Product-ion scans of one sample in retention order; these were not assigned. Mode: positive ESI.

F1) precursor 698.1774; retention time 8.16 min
521.1388(1132)
550.6273(423)
594.1634(1221)
603.5327(436)
612.1797(341)
626.1583(464)
638.1575(388)
656.1683(10000)
659.5020(1719)
667.5246(2710)
667.6042(4285)
668.5900(446)
698.1800(5278)

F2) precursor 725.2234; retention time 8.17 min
498.1515(536)
521.1489(1443)
594.1619(856)
626.1690(424)
643.5345(671)
644.1642(399)
656.1675(10000)
667.5256(814)
667.6070(787)
697.6295(416)
698.1788(4124)

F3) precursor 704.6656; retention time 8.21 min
369.3493(343)
370.3564(460)
628.5975(327)
650.5510(425)
668.5859(10000)
668.6500(361)
704.6659(1287)

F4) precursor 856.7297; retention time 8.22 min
264.2679(3069)
282.2784(363)
600.6086(1577)
602.6184(404)
618.6185(4404)
673.5150(306)
780.6693(10000)
797.5131(504)
798.6227(376)
798.6810(2727)
856.7289(4089)

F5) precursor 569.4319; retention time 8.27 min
59.0615(85)
149.0235(2800)
167.0335(525)
191.0685(153)
261.1452(357)
279.1626(731)
352.3591(207)
391.2824(2145)
391.3062(109)
422.9375(227)
436.3419(2603)
436.4698(173)
436.4929(259)
567.6366(526)
569.4333(10000)

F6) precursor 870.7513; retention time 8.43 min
59.0624(298)
184.0738(4346)
632.6341(363)
794.6871(1016)
797.6834(427)
812.6069(406)
812.7017(220)
815.6993(6919)
870.7501(10000)

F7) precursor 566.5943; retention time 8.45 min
59.0621(1556)
147.0445(769)
165.0541(1154)
203.1052(572)
221.1171(1886)
235.1726(389)
259.1683(2610)
473.3991(1163)
529.3781(726)
529.4597(10000)
549.3968(386)
549.5621(538)
566.5964(3647)

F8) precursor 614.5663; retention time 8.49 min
149.0231(1439)
279.1554(350)
313.2750(995)
327.2894(1213)
341.3095(1224)
391.2837(1862)
436.3430(1299)
579.5367(10000)
597.5453(372)
614.5691(1625)

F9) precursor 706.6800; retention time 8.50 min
59.0627(1643)
264.2678(90)
381.3009(94)
495.2606(131)
551.3287(178)
607.3896(172)
630.6208(228)
648.6304(130)
663.4540(377)
670.6066(2308)
680.5790(153)
680.6638(1687)
706.6830(10000)

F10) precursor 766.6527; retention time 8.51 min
184.0741(1680)
467.3737(2281)
493.3895(3635)
577.5197(2307)
670.6111(475)
706.6815(2515)
758.5672(9336)
766.6533(10000)

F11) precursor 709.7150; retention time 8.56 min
88.1128(690)
579.5320(10000)
604.6005(545)
631.6208(1177)
649.6321(399)
654.6379(586)
694.5374(1342)
694.6342(482)
709.7112(2820)

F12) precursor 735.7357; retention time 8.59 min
88.1126(1156)
184.0724(746)
282.2769(380)
301.2176(398)
319.2251(503)
369.3513(10000)
607.5668(321)
617.1784(611)
630.6151(570)
671.5573(335)
671.6097(408)
687.5752(1249)
722.5046(619)
722.6069(4280)
735.7343(2776)

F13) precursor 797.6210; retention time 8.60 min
184.0731(347)
493.3879(1235)
519.4061(391)
603.5318(732)
792.5613(245)
792.6727(6953)
797.6246(10000)

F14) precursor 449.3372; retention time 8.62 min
59.0624(10000)
161.1309(720)
189.1648(390)
229.2038(401)
369.3059(981)
369.3519(6079)
449.3402(5015)

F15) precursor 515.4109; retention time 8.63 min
55.0192(606)
59.0719(377)
88.1121(384)
125.1074(731)
143.0138(4551)
251.0451(1942)
307.1069(1576)
329.2001(593)
349.1949(611)
363.1732(6431)
369.3369(628)
369.3571(1414)
414.2687(2329)
419.2273(2008)
419.2489(1339)
449.3332(5098)
449.3576(2079)
475.2946(6772)
492.3970(10000)
492.4714(1451)

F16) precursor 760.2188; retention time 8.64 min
184.0731(1247)
239.0967(267)
299.0628(532)
300.0616(296)
301.0606(361)
355.0712(145)
357.0711(160)
359.0280(164)
359.2212(325)
361.0328(204)
415.0396(233)
417.0381(153)
429.0906(321)
430.0821(208)
431.0907(461)
503.1060(197)
504.1081(327)
505.1077(749)
703.5729(480)
727.5631(4839)
739.5256(532)
739.5683(994)
739.6297(1353)
743.1805(202)
760.2209(10000)

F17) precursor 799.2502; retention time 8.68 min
184.0733(1993)
299.0613(698)
359.0294(437)
391.2822(332)
392.2873(422)
429.0901(310)
503.1063(514)
706.6067(315)
758.2208(4709)
758.5688(10000)
799.2485(854)

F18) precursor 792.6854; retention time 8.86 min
88.1129(1670)
184.0726(1243)
310.3107(1005)
385.2727(481)
649.6389(395)
703.5617(450)
790.6343(10000)
792.6799(8672)

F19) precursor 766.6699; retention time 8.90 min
88.1128(1501)
102.1273(252)
184.0739(442)
317.2150(242)
335.2252(586)
369.3515(7485)
579.5358(1086)
581.5452(466)
685.5536(261)
701.5487(1362)
703.5646(1088)
706.5037(289)
720.5863(964)
720.6266(713)
720.6882(389)
725.5499(659)
749.5266(231)
766.6659(10000)

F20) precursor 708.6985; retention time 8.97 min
59.0625(1471)
409.3310(909)
411.3457(253)
435.3474(294)
575.5034(354)
603.5350(458)
632.6357(275)
672.6263(7305)
708.6977(10000)

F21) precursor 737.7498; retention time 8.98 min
88.1130(2959)
264.2685(358)
383.3702(180)
384.3693(176)
409.3323(359)
411.3467(102)
435.3496(121)
575.5043(181)
579.5334(119)
603.5312(242)
614.6259(133)
632.6338(1849)
650.6454(803)
672.6293(255)
702.5869(100)
708.6135(701)
708.6953(2817)
720.5803(150)
737.7485(10000)

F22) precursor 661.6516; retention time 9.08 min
291.1145(310)
346.3349(326)
347.1761(582)
360.3514(357)
441.2921(1010)
591.3922(416)
626.6118(3699)
647.4582(10000)
661.6501(412)

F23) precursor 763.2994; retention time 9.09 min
184.0728(1223)
346.3380(359)
360.3504(312)
616.1765(10000)
626.6110(3438)
647.4592(1159)
661.5521(703)
676.2332(302)
763.3006(398)

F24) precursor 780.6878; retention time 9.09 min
102.1282(472)
184.0735(1285)
353.2142(309)
597.4861(1483)
614.1938(354)
616.1772(10000)
623.5013(535)
626.6134(715)
676.2338(598)
721.4772(1887)
745.6265(735)
762.5992(427)
763.0204(624)
763.3064(381)
763.6077(7108)
780.6820(4684)

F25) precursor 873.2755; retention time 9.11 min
125.0000(420)
184.0734(10000)
185.0789(348)
784.5728(377)
785.5885(1109)
786.5977(3739)
846.6905(1771)
869.9109(347)
873.2806(612)

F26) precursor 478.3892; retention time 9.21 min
88.1134(10000)
383.3307(1611)
478.3890(3076)

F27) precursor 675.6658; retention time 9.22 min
360.3527(6738)
640.6281(10000)
658.6382(340)
675.6658(2072)

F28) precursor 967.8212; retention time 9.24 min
184.0731(1809)
367.2244(78)
369.3528(157)
370.3550(194)
617.1785(63)
683.5428(67)
685.5637(315)
713.5976(56)
717.6311(80)
735.5688(1605)
735.6465(999)
880.7126(76)
949.8283(319)
967.8195(10000)

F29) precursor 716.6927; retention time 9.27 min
59.0623(3289)
343.2235(527)
711.5679(10000)
711.6214(331)
716.6924(8291)

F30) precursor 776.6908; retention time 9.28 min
88.1123(1683)
119.0271(483)
132.1419(324)
184.0715(1216)
360.3524(851)
369.3468(315)
640.6263(3560)
641.6324(707)
675.6615(293)
675.6788(280)
680.6188(441)
681.6294(676)
687.6333(443)
711.5770(1189)
716.6913(3882)
747.5398(420)
747.6394(9287)
747.7128(1541)
747.7569(462)
759.7138(296)
776.6877(10000)

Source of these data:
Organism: Mus musculus
Sample: material: plasma; time: 10 months; treatment: maternal Mediterranean diet plus BPA
Data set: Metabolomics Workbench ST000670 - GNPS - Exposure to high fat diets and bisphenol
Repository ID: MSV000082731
